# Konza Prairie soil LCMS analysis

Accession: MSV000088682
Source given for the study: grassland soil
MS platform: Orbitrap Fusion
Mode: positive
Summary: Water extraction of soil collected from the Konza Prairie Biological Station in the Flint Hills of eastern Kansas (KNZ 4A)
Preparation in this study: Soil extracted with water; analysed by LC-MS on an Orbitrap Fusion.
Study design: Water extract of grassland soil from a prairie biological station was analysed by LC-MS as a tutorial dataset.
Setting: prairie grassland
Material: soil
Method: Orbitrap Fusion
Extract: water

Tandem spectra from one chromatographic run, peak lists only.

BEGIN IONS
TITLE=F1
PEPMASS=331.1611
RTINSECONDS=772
304.2346 13
303.0235 99
285.0323 95
272.0067 20
271.0513 24
267.0807 14
244.0535 100
227.0064 14
226.0083 41
223.9927 12
216.0088 16
203.0751 14
202.0936 10
198.1052 16
195.9251 25
185.0321 15
184.0245 15
172.0341 12
171.1316 13
156.9875 41
147.0598 23
142.9618 12
129.9262 15
129.0018 21
116.0138 19
110.0236 10
99.0039 15
69.9669 34
END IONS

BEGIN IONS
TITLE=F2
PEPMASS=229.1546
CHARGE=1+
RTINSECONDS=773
116.0149 100
86.0466 59
69.9285 26
END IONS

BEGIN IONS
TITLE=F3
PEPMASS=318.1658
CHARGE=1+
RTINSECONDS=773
303.7407 4
257.0878 5
217.0325 100
215.1316 9
199.1181 17
186.9449 5
171.0979 32
157.1403 11
153.0396 10
129.9965 8
116.0418 9
101.9840 4
85.9658 4
73.9936 19
72.0915 7
69.8954 83
END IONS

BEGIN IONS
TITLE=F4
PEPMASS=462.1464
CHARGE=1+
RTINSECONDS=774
358.7961 100
343.0276 5
340.8949 41
324.9835 7
225.0443 16
223.0960 4
166.9805 8
148.9048 25
90.9762 12
72.9246 10
END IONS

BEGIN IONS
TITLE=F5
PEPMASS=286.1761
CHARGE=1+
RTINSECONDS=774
251.1578 10
240.0470 6
229.1133 15
227.2099 4
223.0954 5
215.0831 70
207.9278 5
205.1689 8
187.0140 80
183.2086 9
169.0279 11
167.9104 4
154.9794 15
152.9847 5
141.0471 26
128.0158 5
126.9862 100
124.0436 85
111.0843 5
107.0599 5
84.9615 17
83.0532 4
81.0237 4
71.9454 15
END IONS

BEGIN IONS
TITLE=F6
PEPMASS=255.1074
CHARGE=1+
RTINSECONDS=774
227.0690 19
225.1823 100
222.9256 21
208.9973 42
198.8431 43
194.8110 69
190.9492 25
181.2021 12
176.8447 70
163.0073 20
161.1809 9
158.9527 30
149.0298 13
144.9565 30
141.0810 9
135.1672 22
130.0506 17
124.9819 10
122.9893 8
121.0904 25
114.0101 21
106.8563 19
96.9771 39
95.0468 36
92.9409 24
85.1063 22
83.0025 30
80.9156 23
END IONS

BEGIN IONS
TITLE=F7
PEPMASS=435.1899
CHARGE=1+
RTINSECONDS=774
402.9740 10
359.0975 28
315.0058 20
314.1174 12
312.6603 22
286.0659 22
266.2920 13
262.1142 13
259.0680 9
256.1469 17
228.9474 11
203.8551 9
163.9288 77
162.8471 98
146.0004 63
145.0537 43
127.9043 15
126.8384 35
97.8888 13
96.9340 22
94.0336 21
93.0207 89
90.9741 100
86.0850 15
84.9150 41
74.9870 15
73.9141 18
73.0572 13
END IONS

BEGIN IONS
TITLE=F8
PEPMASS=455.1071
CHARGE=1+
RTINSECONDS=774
349.8160 10
348.9474 30
315.0788 12
310.8557 11
303.0906 10
300.1547 7
296.0844 8
294.0244 8
292.9183 100
291.0889 11
288.7337 73
286.9051 20
282.1033 8
277.9158 22
275.1996 29
270.2131 9
268.2170 8
265.0499 18
260.9111 19
259.2393 16
256.8831 8
246.7498 32
238.8798 7
233.0692 33
204.8975 9
190.9071 21
148.8785 8
130.8656 7
END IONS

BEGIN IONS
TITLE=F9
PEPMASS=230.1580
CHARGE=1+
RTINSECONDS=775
212.0638 14
184.1199 5
171.8248 6
170.0658 7
149.1126 5
139.0213 6
138.0048 4
135.0082 7
128.0484 36
123.9397 7
122.9817 4
117.0420 89
116.0447 100
114.0849 34
87.0161 57
86.0174 61
82.0749 13
70.9577 17
68.9339 5
END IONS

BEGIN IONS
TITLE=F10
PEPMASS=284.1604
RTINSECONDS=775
227.0880 5
225.0424 15
213.9866 4
213.0678 100
209.0306 8
207.2481 5
181.0908 10
175.1046 4
169.0451 11
141.0345 94
136.9153 5
124.9668 9
116.0534 27
84.9459 6
END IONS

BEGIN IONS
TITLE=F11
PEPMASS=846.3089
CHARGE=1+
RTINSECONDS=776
181.1189 10
162.9753 100
144.9219 57
126.8659 26
108.9040 8
84.8925 34
END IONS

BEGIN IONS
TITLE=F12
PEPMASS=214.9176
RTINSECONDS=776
197.9373 18
183.0575 40
169.1072 28
153.0405 18
150.8982 34
137.8592 24
137.0189 19
124.9006 16
123.0681 44
120.9344 22
118.8524 32
115.9589 100
112.0125 13
109.9529 16
95.1122 51
92.9045 12
88.9343 21
84.9038 33
83.9887 100
83.0688 18
82.0692 30
80.9950 15
79.0561 15
73.9699 49
71.9968 63
69.9907 49
56.8934 32
54.9550 12
END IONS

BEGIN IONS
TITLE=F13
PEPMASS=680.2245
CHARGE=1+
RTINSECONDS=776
457.8092 6
427.4507 8
416.7355 12
404.4389 7
324.8397 4
324.0729 15
306.0985 22
305.1874 9
302.9780 5
288.1481 9
226.9174 5
203.0397 7
186.0481 7
161.9559 100
160.9740 29
154.0812 7
145.0203 23
133.0809 5
126.8738 23
124.9562 11
98.8684 5
96.8793 12
84.9380 8
68.9532 4
END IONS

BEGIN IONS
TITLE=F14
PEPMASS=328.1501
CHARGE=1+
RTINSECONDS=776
284.1965 46
269.1199 5
241.0971 7
231.0177 7
225.0125 100
177.0551 52
148.9805 5
134.9738 14
110.9966 20
70.0054 8
END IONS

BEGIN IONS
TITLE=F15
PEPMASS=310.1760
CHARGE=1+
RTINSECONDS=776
213.1240 100
194.9886 6
166.9971 7
125.9466 16
116.0437 19
97.9662 12
END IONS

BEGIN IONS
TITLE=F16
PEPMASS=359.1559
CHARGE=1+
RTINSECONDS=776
327.0792 12
324.0282 20
307.1419 10
299.0146 14
288.0893 29
282.0497 16
268.9678 9
244.0641 70
230.9996 16
230.0761 13
227.0816 16
216.1071 16
212.8909 20
209.1024 13
196.1120 15
187.0988 10
185.1167 68
181.0715 18
171.0192 9
168.9693 11
155.0638 21
146.9382 51
141.0616 19
132.9889 39
129.9631 26
127.1440 12
115.0559 10
70.0276 100
END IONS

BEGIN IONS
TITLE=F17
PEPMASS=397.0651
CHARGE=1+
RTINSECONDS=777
353.0165 15
338.0183 11
337.0835 23
321.1829 16
302.1352 11
292.1318 32
278.7910 39
277.0473 25
274.1835 14
260.9357 55
246.9454 11
242.8082 100
223.9583 21
221.2053 16
218.7522 62
216.9331 25
214.9708 13
209.0868 21
200.9119 78
199.8248 13
198.8857 18
192.7818 23
184.9897 17
183.1104 28
175.0931 27
171.1324 19
164.8465 13
160.8297 32
END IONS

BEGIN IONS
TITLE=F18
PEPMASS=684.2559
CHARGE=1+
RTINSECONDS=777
576.2094 5
416.0880 6
340.9210 13
225.1093 5
163.8432 5
162.8634 100
149.0360 4
144.9803 46
126.9016 22
84.9250 25
END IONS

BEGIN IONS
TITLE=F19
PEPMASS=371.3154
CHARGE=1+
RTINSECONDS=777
311.0505 5
308.1151 6
298.9893 5
296.9106 11
295.9016 10
285.0858 67
281.8931 11
281.1425 13
272.7115 5
268.8912 17
267.9936 10
254.2675 12
234.0287 7
230.9737 9
230.2379 10
197.9218 35
168.8792 7
154.1293 53
152.9224 8
146.9991 60
144.8633 5
129.0706 100
120.9961 6
111.0013 73
100.9997 41
91.0058 15
72.9007 23
70.9712 15
END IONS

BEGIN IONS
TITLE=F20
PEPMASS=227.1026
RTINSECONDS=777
209.1036 9
195.1319 30
177.9329 6
176.9621 15
166.9682 15
163.1066 20
153.0508 7
149.1077 6
135.1014 5
129.0298 7
126.1109 7
125.0057 17
123.9994 5
120.9529 18
115.9465 79
107.0112 14
103.0248 15
98.9691 7
96.9957 10
95.0225 6
93.1119 15
84.9361 40
83.8867 100
83.0201 16
81.0624 6
70.9390 8
69.9751 41
54.9893 7
END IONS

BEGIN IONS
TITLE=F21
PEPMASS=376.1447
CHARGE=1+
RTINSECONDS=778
178.9522 34
132.9386 100
124.9237 8
114.9757 29
84.9623 7
72.9733 8
END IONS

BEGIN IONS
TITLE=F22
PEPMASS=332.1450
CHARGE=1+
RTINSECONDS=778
286.0948 11
267.9861 5
255.9991 7
245.0193 100
231.0446 73
228.0400 10
227.0355 14
223.0475 6
217.1600 16
213.0278 13
212.1110 5
209.0486 10
203.1236 7
199.0620 14
185.0942 31
182.9801 7
180.9877 25
171.1016 10
157.0159 79
155.9219 6
153.1178 9
148.9142 7
148.0649 8
129.9758 8
127.0028 10
106.1267 6
88.0094 5
59.9809 8
END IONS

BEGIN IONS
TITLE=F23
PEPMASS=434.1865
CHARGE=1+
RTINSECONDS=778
326.0663 4
295.9084 5
285.7155 7
162.8899 100
144.8405 63
126.9609 48
96.9257 9
92.9925 17
90.9920 27
84.9329 50
75.0452 11
END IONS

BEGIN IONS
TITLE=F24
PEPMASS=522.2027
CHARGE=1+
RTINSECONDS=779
418.7994 5
162.9574 28
144.8926 100
126.9591 49
96.9790 17
90.9187 8
84.9024 61
END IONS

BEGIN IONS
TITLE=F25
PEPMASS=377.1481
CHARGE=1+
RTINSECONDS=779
302.9171 22
284.9539 9
232.8579 6
215.0164 4
180.9898 4
180.0230 30
178.9215 40
133.9378 74
132.9223 100
126.0540 7
125.0587 5
115.9376 24
115.0170 36
85.0224 8
73.9150 5
72.9378 15
56.9903 7
END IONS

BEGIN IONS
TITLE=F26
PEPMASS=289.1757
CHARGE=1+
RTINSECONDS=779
270.9370 6
243.0347 50
212.7644 6
210.9544 6
209.0516 6
198.9636 7
197.7852 4
193.9535 10
191.1131 5
190.2003 16
181.8311 5
179.1525 4
171.0650 5
169.9730 7
145.1804 9
143.0343 14
140.9567 17
129.8685 4
129.1176 17
127.9934 100
98.9075 7
86.0229 33
84.9375 4
70.0375 7
59.9512 35
END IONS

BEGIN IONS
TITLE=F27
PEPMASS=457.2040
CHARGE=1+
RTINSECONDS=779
254.0821 100
236.0829 22
229.0798 6
222.0311 11
203.9409 7
194.0749 4
193.0784 14
186.0055 4
180.0446 19
167.9664 5
150.1190 5
144.0815 6
137.9640 22
END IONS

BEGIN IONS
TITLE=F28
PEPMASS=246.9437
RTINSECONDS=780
232.8785 19
215.0448 21
205.0298 27
201.9348 12
200.8156 14
198.9714 10
190.8781 12
186.8483 42
180.0249 7
176.8749 75
176.1316 11
172.8013 12
171.0699 13
170.1158 11
163.0620 12
158.9402 74
147.1455 10
144.8462 18
142.9082 29
132.1339 8
129.9550 8
120.9812 11
115.8930 9
102.9016 14
87.0785 8
85.9041 14
85.0052 100
69.9558 10
END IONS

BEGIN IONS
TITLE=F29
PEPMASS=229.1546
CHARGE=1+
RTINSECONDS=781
115.9617 100
86.0092 64
69.9515 30
END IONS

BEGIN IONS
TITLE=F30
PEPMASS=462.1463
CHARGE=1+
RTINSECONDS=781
358.8459 100
342.8119 5
340.9737 38
324.9192 10
224.9601 10
167.0445 10
148.9437 19
90.9150 14
END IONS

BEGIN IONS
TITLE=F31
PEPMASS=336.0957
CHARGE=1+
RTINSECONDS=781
208.9384 19
190.9796 100
144.8433 7
126.9296 61
110.0113 12
109.0074 54
98.9882 12
92.8883 86
85.0147 14
80.9788 5
74.9538 55
54.9278 5
END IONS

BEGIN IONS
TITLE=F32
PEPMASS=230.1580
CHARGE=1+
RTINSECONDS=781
212.0058 6
184.1150 6
169.8115 4
128.0548 76
116.9312 84
115.9669 100
114.0844 45
98.9664 6
87.0138 49
86.0158 72
81.9943 29
70.9654 12
69.9572 35
67.8966 10
END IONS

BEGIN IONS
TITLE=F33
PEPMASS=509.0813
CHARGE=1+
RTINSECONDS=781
401.6606 6
401.0310 100
375.0827 15
361.0576 5
357.1273 8
352.0890 4
340.9498 7
314.9687 12
290.9825 25
266.9252 4
248.9440 30
230.9451 18
200.9705 6
182.8878 7
170.8809 7
END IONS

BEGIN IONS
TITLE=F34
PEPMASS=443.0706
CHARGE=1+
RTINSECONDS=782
397.1005 7
337.0356 100
311.0011 5
279.0527 18
261.0085 20
242.9119 33
218.9043 12
200.8495 28
174.9409 7
170.9350 10
158.9383 7
142.9062 4
END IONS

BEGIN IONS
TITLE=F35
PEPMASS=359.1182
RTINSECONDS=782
324.1325 16
313.0316 16
288.2034 22
264.0374 12
256.9522 25
244.1087 89
243.0172 18
237.0065 15
231.0070 40
230.1327 13
226.9684 29
213.0831 43
208.9794 16
197.0566 15
196.0711 18
195.0624 20
187.0744 19
185.0094 79
181.1060 35
171.0451 15
166.9689 12
146.9656 54
133.0053 32
129.9635 27
125.1408 20
114.9929 20
83.9301 12
69.9271 100
END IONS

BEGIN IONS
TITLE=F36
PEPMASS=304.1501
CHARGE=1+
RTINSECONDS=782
201.0030 11
187.0909 31
158.9772 22
142.9654 100
142.0215 11
140.9673 20
117.9703 4
116.0879 6
111.0780 49
101.8907 7
99.0689 4
85.9490 50
84.0418 4
74.9520 10
71.9665 11
68.9603 25
END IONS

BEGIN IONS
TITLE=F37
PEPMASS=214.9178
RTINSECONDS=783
199.8450 15
198.0420 48
197.1880 15
187.0827 39
182.9569 21
172.8917 18
169.9135 17
168.9025 74
141.9401 19
140.9599 42
139.1337 16
133.1006 29
128.0812 20
121.0418 21
118.9666 20
116.0987 75
111.0063 20
109.1099 62
105.0869 23
95.0210 26
87.9252 25
83.0268 62
81.9125 14
80.9985 17
74.0108 100
72.0058 43
71.0759 36
69.9271 39
END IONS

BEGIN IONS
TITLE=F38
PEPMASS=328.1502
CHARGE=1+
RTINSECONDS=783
313.9113 7
295.9398 14
284.1458 46
241.0848 8
231.0858 59
225.1203 100
212.9992 6
208.9803 5
177.0887 44
167.8147 5
153.1214 4
149.0188 10
134.9857 7
130.0077 4
128.9198 4
114.8885 4
110.9913 17
108.9127 4
98.8869 9
69.9647 19
END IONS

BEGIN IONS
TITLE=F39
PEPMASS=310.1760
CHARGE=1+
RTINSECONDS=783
213.0512 100
138.0795 5
125.9480 18
116.1064 14
98.0245 13
69.9125 38
END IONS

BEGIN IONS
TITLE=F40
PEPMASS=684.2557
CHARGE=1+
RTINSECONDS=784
162.8547 100
144.9219 43
127.0350 17
84.9448 25
END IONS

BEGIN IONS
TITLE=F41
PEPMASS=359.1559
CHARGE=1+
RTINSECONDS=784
327.0676 14
324.1372 24
313.1724 21
288.0645 10
268.9311 20
256.8954 11
244.0953 83
243.0260 12
230.9087 17
226.7703 34
213.0210 33
209.0317 14
197.1755 17
196.0680 29
186.9902 39
185.0179 82
181.0340 45
171.0055 13
166.9312 14
155.1580 16
147.0219 69
141.1408 15
133.0018 40
129.9884 46
127.1456 11
125.0505 9
84.0148 11
69.9980 100
END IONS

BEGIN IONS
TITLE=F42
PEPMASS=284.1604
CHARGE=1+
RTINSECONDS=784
266.2625 5
213.0577 93
212.1963 7
182.0106 8
180.9907 6
169.0414 14
167.0849 4
140.9280 100
116.0761 24
97.9743 5
69.9108 98
END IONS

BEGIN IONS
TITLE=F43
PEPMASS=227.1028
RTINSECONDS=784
209.0695 12
199.0033 6
195.1315 10
194.0836 6
180.9865 31
170.9820 6
166.8759 10
165.1026 6
163.0290 15
152.9055 7
151.0530 9
149.1609 13
141.0922 10
136.8980 14
136.0019 9
135.0483 14
131.0621 7
124.9550 27
116.0236 100
107.0577 17
95.0619 10
84.8648 24
69.9842 44
68.9492 15
67.9570 18
56.9145 6
55.9228 6
54.8969 7
END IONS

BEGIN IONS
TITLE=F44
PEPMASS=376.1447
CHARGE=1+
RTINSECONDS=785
179.0227 33
132.9336 100
125.0089 7
115.0725 28
84.9180 7
72.9510 8
END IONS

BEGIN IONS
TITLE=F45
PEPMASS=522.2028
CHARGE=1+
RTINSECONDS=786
419.0597 12
400.8699 5
162.9664 17
162.1140 5
145.0588 100
126.8915 58
96.9200 15
84.9405 69
END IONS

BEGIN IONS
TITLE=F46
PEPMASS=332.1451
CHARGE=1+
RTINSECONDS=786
304.0687 5
286.0184 5
245.0494 44
231.0638 87
217.0932 5
209.0453 6
199.1599 10
185.0848 10
180.8049 10
171.0945 19
157.0233 22
153.0589 7
148.0296 4
83.8994 4
73.9883 8
69.8848 100
59.9429 6
END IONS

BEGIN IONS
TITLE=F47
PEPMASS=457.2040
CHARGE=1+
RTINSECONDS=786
369.6520 5
253.9822 100
236.0016 19
229.0821 13
225.1791 6
222.1252 10
211.1430 5
209.0899 6
204.0238 11
194.0725 5
193.1438 14
186.1311 6
180.0093 18
167.8127 6
164.0941 5
150.1902 4
138.0055 32
126.1506 6
116.0557 16
END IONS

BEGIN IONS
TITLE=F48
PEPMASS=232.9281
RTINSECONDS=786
216.0712 16
215.1541 58
201.0506 25
189.8912 30
186.9858 100
176.8529 21
172.8947 72
169.0154 15
158.9111 60
157.0343 17
156.0574 13
145.1592 26
143.1591 85
142.1235 22
137.0549 13
130.8705 26
129.9976 11
128.8646 21
127.8592 21
126.0635 16
99.0800 17
97.0445 12
92.9788 19
86.9602 19
85.9761 13
84.9302 73
83.9820 80
56.9700 11
END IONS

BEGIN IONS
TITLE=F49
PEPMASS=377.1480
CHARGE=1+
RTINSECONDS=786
302.9501 29
298.9708 6
284.9130 21
248.9620 5
243.1447 7
240.2196 4
232.8438 12
214.9446 4
213.1669 6
212.1824 5
180.0455 18
178.9081 25
156.1359 4
133.9744 56
132.9002 100
126.0005 6
125.1177 5
116.0143 26
114.9107 19
84.9335 10
83.9667 9
72.9313 13
END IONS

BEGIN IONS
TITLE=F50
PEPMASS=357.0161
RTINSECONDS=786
325.1829 40
296.7386 24
295.0906 13
286.2665 14
283.0802 100
281.0533 30
269.9608 24
267.1233 21
265.1797 13
262.7579 19
259.9641 17
243.9030 17
243.0013 27
236.9134 31
223.0794 23
221.9029 27
204.9249 20
190.7744 43
183.1793 13
177.9781 13
173.8465 13
162.8430 14
158.8621 24
156.8535 18
154.9122 18
128.8925 16
121.1116 15
80.9109 19
END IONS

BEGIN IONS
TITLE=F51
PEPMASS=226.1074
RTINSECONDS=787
208.1406 34
194.0793 23
183.8885 6
180.0735 58
170.1575 5
167.9978 9
166.8999 4
165.9825 17
164.1310 9
162.0044 60
152.0265 7
138.0065 7
136.0689 18
134.9308 8
134.0138 8
125.9757 21
124.0360 100
122.8780 5
108.0875 6
106.8629 7
95.9377 9
88.9913 4
67.9623 42
END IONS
